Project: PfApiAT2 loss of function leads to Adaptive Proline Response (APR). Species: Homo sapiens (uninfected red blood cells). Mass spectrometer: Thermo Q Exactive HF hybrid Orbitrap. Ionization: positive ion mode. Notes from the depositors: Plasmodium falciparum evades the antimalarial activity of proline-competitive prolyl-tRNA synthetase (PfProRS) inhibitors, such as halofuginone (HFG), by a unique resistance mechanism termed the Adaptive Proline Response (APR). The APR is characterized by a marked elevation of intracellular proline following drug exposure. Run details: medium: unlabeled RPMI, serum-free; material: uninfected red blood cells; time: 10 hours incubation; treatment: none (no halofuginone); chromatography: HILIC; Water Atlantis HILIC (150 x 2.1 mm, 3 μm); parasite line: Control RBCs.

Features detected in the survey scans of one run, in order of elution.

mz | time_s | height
249.053 | 133 | 5.3e5
149.023 | 133 | 5.0e5
637.304 | 133 | 2.8e5
166.050 | 137 | 3.0e5
208.060 | 138 | 7.5e5
296.045 | 141 | 3.2e5
74.096 | 141 | 1.5e6
504.323 | 141 | 1.4e6
265.003 | 141 | 1.3e6
487.297 | 141 | 5.7e5
532.355 | 141 | 3.5e5
272.222 | 141 | 3.4e5
371.123 | 141 | 2.7e5
158.154 | 142 | 3.8e5
316.137 | 143 | 2.8e5
255.112 | 143 | 2.3e5
256.227 | 143 | 3.0e5
315.133 | 143 | 1.4e6
244.081 | 143 | 9.6e5
309.205 | 143 | 5.0e5
193.159 | 144 | 8.2e5
291.195 | 144 | 9.1e5
211.169 | 144 | 9.8e5
391.149 | 144 | 4.4e5
175.148 | 145 | 4.5e5
345.226 | 145 | 7.1e5
331.128 | 145 | 4.8e5
197.153 | 145 | 3.3e5
179.143 | 145 | 2.6e5
300.289 | 145 | 2.5e5
244.190 | 146 | 1.8e6
200.164 | 146 | 5.0e5
200.049 | 146 | 3.7e5
377.170 | 146 | 2.7e5
145.061 | 146 | 2.5e5
333.144 | 147 | 1.5e6
207.159 | 147 | 6.9e5
212.164 | 147 | 4.2e5
130.159 | 148 | 7.7e5
424.363 | 148 | 2.5e5
212.092 | 149 | 9.3e5
242.211 | 149 | 2.6e5
198.149 | 149 | 2.6e5
169.086 | 150 | 7.2e5
130.159 | 151 | 7.4e5
128.046 | 151 | 3.2e5
102.091 | 151 | 3.0e5
109.101 | 153 | 2.5e5
172.133 | 153 | 6.5e5
130.159 | 156 | 7.6e5
397.382 | 156 | 4.7e5
570.170 | 156 | 4.1e5
258.097 | 156 | 3.3e5
362.142 | 156 | 3.8e5
216.195 | 157 | 9.9e5
631.194 | 157 | 5.4e5
361.139 | 158 | 1.9e6
630.191 | 158 | 1.3e6
200.092 | 158 | 5.2e5
683.194 | 158 | 5.1e5
130.159 | 159 | 8.1e5
170.117 | 159 | 4.4e5
185.114 | 161 | 3.5e5
108.081 | 162 | 7.6e5
251.185 | 163 | 5.4e5
114.030 | 163 | 4.5e5
302.102 | 163 | 3.5e5
108.081 | 165 | 8.1e5
319.128 | 165 | 4.4e5
193.143 | 166 | 2.8e5
199.060 | 166 | 5.2e5
356.066 | 167 | 2.8e5
130.159 | 167 | 9.1e5
186.213 | 167 | 2.4e5
355.063 | 167 | 1.2e6
108.081 | 167 | 9.0e5
187.096 | 168 | 3.0e5
174.051 | 168 | 2.1e6
217.056 | 168 | 1.5e6
666.130 | 169 | 4.4e5
74.352 | 170 | 1.1e6
616.217 | 170 | 2.5e5
74.463 | 170 | 4.9e5
697.209 | 171 | 1.2e6
74.352 | 171 | 1.6e6
74.351 | 171 | 5.4e5
72.460 | 171 | 4.3e5
650.157 | 171 | 6.9e5
74.096 | 172 | 3.7e5
616.134 | 173 | 5.3e5
118.065 | 173 | 4.7e5
665.168 | 174 | 3.4e5
651.143 | 174 | 1.4e6
118.065 | 175 | 5.2e5
616.228 | 175 | 4.0e5
74.463 | 175 | 5.4e5
619.184 | 176 | 9.5e5
74.096 | 176 | 3.6e5
74.096 | 177 | 3.6e5
72.460 | 177 | 3.9e5
648.166 | 178 | 2.7e5
74.096 | 178 | 3.9e5
74.463 | 178 | 5.7e5
657.202 | 178 | 5.0e5
72.460 | 178 | 4.5e5
656.156 | 178 | 2.9e5
617.159 | 179 | 3.6e5
667.183 | 179 | 2.3e6
74.352 | 179 | 1.7e6
74.463 | 179 | 6.3e5
74.574 | 179 | 4.5e5
611.248 | 179 | 2.9e5
670.148 | 180 | 3.1e5
72.460 | 180 | 4.0e5
684.141 | 180 | 3.5e5
108.081 | 181 | 5.4e5
74.096 | 181 | 3.9e5
685.173 | 182 | 7.0e5
632.170 | 182 | 2.0e6
74.352 | 182 | 1.5e6
668.146 | 182 | 1.4e6
118.065 | 182 | 5.1e5
631.161 | 182 | 3.2e5
700.136 | 182 | 2.7e5
74.096 | 182 | 5.4e5
687.171 | 183 | 2.4e5
74.352 | 184 | 1.1e6
74.574 | 184 | 3.0e5
616.217 | 184 | 2.9e5
676.131 | 185 | 3.2e5
74.096 | 185 | 5.4e5
674.133 | 186 | 9.4e5
72.460 | 186 | 2.5e5
667.139 | 186 | 9.5e5
108.081 | 187 | 7.6e5
130.159 | 187 | 7.3e5
74.352 | 188 | 7.0e5
650.133 | 188 | 2.4e5
666.131 | 189 | 4.0e5
217.056 | 189 | 1.4e6
174.051 | 190 | 2.0e6
108.081 | 190 | 9.4e5
125.090 | 191 | 3.5e5
186.213 | 192 | 2.4e5
220.118 | 193 | 1.4e6
186.230 | 193 | 2.4e5
118.065 | 193 | 5.8e5
74.096 | 193 | 6.5e5
97.040 | 193 | 2.8e5
186.230 | 194 | 2.3e5
318.135 | 194 | 4.6e5
186.213 | 194 | 2.9e5
186.214 | 194 | 2.6e5
130.159 | 195 | 1.0e6
100.076 | 195 | 2.7e5
356.066 | 196 | 4.1e5
130.159 | 196 | 1.0e6
123.081 | 196 | 3.6e5
151.006 | 196 | 2.3e5
186.076 | 197 | 3.0e5
123.081 | 197 | 3.9e5
355.063 | 198 | 1.8e6
108.081 | 198 | 1.3e6
168.065 | 198 | 3.6e5
74.096 | 198 | 8.0e5
118.065 | 198 | 5.5e5
347.123 | 199 | 2.4e6
363.237 | 199 | 5.0e5
186.213 | 199 | 3.0e5
345.226 | 199 | 2.7e5
152.070 | 199 | 7.8e5
74.096 | 200 | 7.2e5
114.092 | 201 | 5.1e5
186.213 | 201 | 3.0e5
108.081 | 201 | 1.3e6
74.096 | 201 | 6.7e5
408.073 | 202 | 2.5e5
245.982 | 203 | 2.3e5
118.065 | 203 | 5.7e5
186.230 | 203 | 3.3e5
74.096 | 203 | 7.5e5
685.173 | 204 | 4.4e5
212.164 | 205 | 4.1e5
146.081 | 205 | 2.3e5
74.096 | 205 | 7.4e5
186.215 | 206 | 3.2e5
250.987 | 206 | 2.0e6
108.081 | 206 | 1.4e6
188.066 | 206 | 5.9e5
118.065 | 206 | 5.6e5
156.040 | 206 | 4.2e5
74.096 | 206 | 7.8e5
170.081 | 207 | 9.2e5
74.096 | 208 | 6.9e5
231.072 | 208 | 4.0e5
118.065 | 208 | 5.8e5
458.180 | 208 | 2.4e5
118.065 | 209 | 5.9e5
108.081 | 209 | 1.3e6
334.331 | 211 | 2.4e5
